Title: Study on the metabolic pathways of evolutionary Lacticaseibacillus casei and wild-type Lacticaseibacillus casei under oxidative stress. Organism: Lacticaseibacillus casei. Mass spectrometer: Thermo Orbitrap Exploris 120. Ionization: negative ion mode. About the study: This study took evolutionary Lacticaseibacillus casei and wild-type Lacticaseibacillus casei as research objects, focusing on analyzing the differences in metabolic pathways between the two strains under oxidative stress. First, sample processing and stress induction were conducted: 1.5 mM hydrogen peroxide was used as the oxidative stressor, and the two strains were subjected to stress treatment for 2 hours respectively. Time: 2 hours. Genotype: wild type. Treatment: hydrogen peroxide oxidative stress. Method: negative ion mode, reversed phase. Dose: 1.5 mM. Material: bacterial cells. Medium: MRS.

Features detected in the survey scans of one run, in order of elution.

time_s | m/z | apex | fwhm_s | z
39 | 605.9564 | 2.4e6 | 3 | -
39 | 233.0779 | 2.4e6 | 3 | -
39 | 375.1149 | 2.0e6 | 4 | -
39 | 391.0049 | 2.0e6 | 3 | -
39 | 673.1588 | 1.6e6 | 2 | -
39 | 85.0295 | 1.6e6 | 3 | -
39 | 331.0882 | 1.5e6 | 3 | -
39 | 389.0938 | 1.2e6 | 4 | -
39 | 627.9381 | 1.1e6 | 1 | -
39 | 476.0579 | 1.0e6 | 2 | -
39 | 243.0387 | 8.5e5 | 2 | -
39 | 420.0211 | 3.2e6 | 2 | -
39 | 291.0123 | 3.1e6 | 3 | -
39 | 154.9751 | 2.2e6 | 4 | -
39 | 383.0641 | 2.1e6 | 2 | -
39 | 387.0716 | 1.8e6 | 3 | -
39 | 159.0299 | 1.7e6 | 4 | -
39 | 285.0190 | 1.6e6 | 2 | -
39 | 925.2440 | 1.4e6 | 2 | -
39 | 250.0570 | 9.3e5 | 3 | -
39 | 781.2018 | 2.3e6 | 2 | -
39 | 167.0447 | 2.0e6 | 3 | -
39 | 315.0935 | 1.9e6 | 2 | -
39 | 507.1565 | 1.8e6 | 2 | -
39 | 396.0828 | 1.4e6 | 2 | -
39 | 541.1360 | 1.2e6 | 1 | -
39 | 541.7890 | 1.1e6 | 2 | -
39 | 429.1027 | 9.7e5 | 3 | -
39 | 186.0408 | 8.3e5 | 2 | -
39 | 304.0341 | 3.2e6 | 3 | -
39 | 352.0932 | 2.9e6 | 3 | -
39 | 360.0967 | 2.6e6 | 2 | -
39 | 754.9979 | 2.5e6 | 2 | -
39 | 290.0995 | 2.5e6 | 3 | -
39 | 345.1038 | 2.3e6 | 4 | -
39 | 185.0221 | 2.3e6 | 3 | -
39 | 484.0974 | 2.2e6 | 2 | -
39 | 506.0458 | 2.2e6 | 1 | -
39 | 733.0159 | 1.9e6 | 2 | -
39 | 608.8356 | 1.8e6 | 4 | -
39 | 432.1026 | 1.6e6 | 2 | -
39 | 122.9757 | 1.5e6 | 3 | -
39 | 405.0913 | 1.5e6 | 3 | -
39 | 253.0136 | 1.4e6 | 1 | -
39 | 413.0743 | 1.4e6 | 2 | -
39 | 463.0974 | 1.3e6 | 2 | -
39 | 308.0670 | 1.3e6 | 2 | -
39 | 604.0227 | 1.2e6 | 1 | -
39 | 437.0698 | 1.2e6 | 3 | -
39 | 358.0655 | 1.1e6 | 4 | -
39 | 182.9969 | 9.4e5 | 3 | -
39 | 347.1208 | 9.2e5 | 3 | -
39 | 196.9762 | 9.1e5 | 2 | -
39 | 499.9877 | 8.8e5 | 1 | -
39 | 437.0247 | 8.1e5 | 1 | -
40 | 526.8330 | 2.5e6 | 4 | -
40 | 142.9751 | 2.3e6 | 5 | -
40 | 328.0345 | 2.3e6 | 3 | -
40 | 351.0733 | 1.8e6 | 3 | -
40 | 217.0829 | 1.7e6 | 2 | -
40 | 388.0762 | 1.5e6 | 3 | -
40 | 283.0242 | 1.3e6 | 2 | -
40 | 366.0724 | 1.2e6 | 1 | -
40 | 137.9866 | 1.2e6 | 3 | -
40 | 250.9728 | 1.2e6 | 2 | -
40 | 326.9889 | 1.1e6 | 4 | -
40 | 473.0927 | 1.1e6 | 3 | -
40 | 624.8090 | 1.0e6 | 2 | -
40 | 265.0136 | 9.5e5 | 3 | -
40 | 230.9911 | 9.5e5 | 3 | -
40 | 197.0222 | 9.5e5 | 3 | -
40 | 192.0515 | 9.0e5 | 3 | -
40 | 411.0585 | 8.1e5 | 1 | -
40 | 213.0075 | 6.1e5 | 3 | -
40 | 381.0845 | 3.3e6 | 2 | -
40 | 138.9706 | 3.2e6 | 3 | -
40 | 159.9653 | 2.9e6 | 1 | -
40 | 353.0531 | 2.6e6 | 2 | -
40 | 270.0289 | 2.4e6 | 3 | -
40 | 259.8083 | 2.0e6 | 2 | -
40 | 341.1088 | 2.0e6 | 4 | -
40 | 247.0937 | 1.6e6 | 3 | -
40 | 672.9949 | 1.6e6 | 3 | -
40 | 242.0437 | 1.6e6 | 3 | -
40 | 184.9856 | 1.3e6 | 5 | -
40 | 279.0528 | 1.3e6 | 2 | -
40 | 450.8387 | 1.2e6 | 2 | -
40 | 412.9862 | 1.2e6 | 1 | -
40 | 575.0187 | 1.2e6 | 1 | -
40 | 261.0018 | 1.2e6 | 2 | -
40 | 336.0620 | 1.1e6 | 1 | -
40 | 296.8950 | 9.6e5 | 2 | -
40 | 440.0622 | 8.8e5 | 2 | -
40 | 267.0722 | 8.4e5 | 3 | -
40 | 152.9863 | 8.2e5 | 2 | -
40 | 316.9097 | 8.2e5 | 1 | -
40 | 359.0499 | 7.1e5 | 2 | -
40 | 190.0722 | 6.8e5 | 2 | -
40 | 228.0278 | 5.5e5 | 1 | -
40 | 191.0562 | 5.2e5 | 4 | -
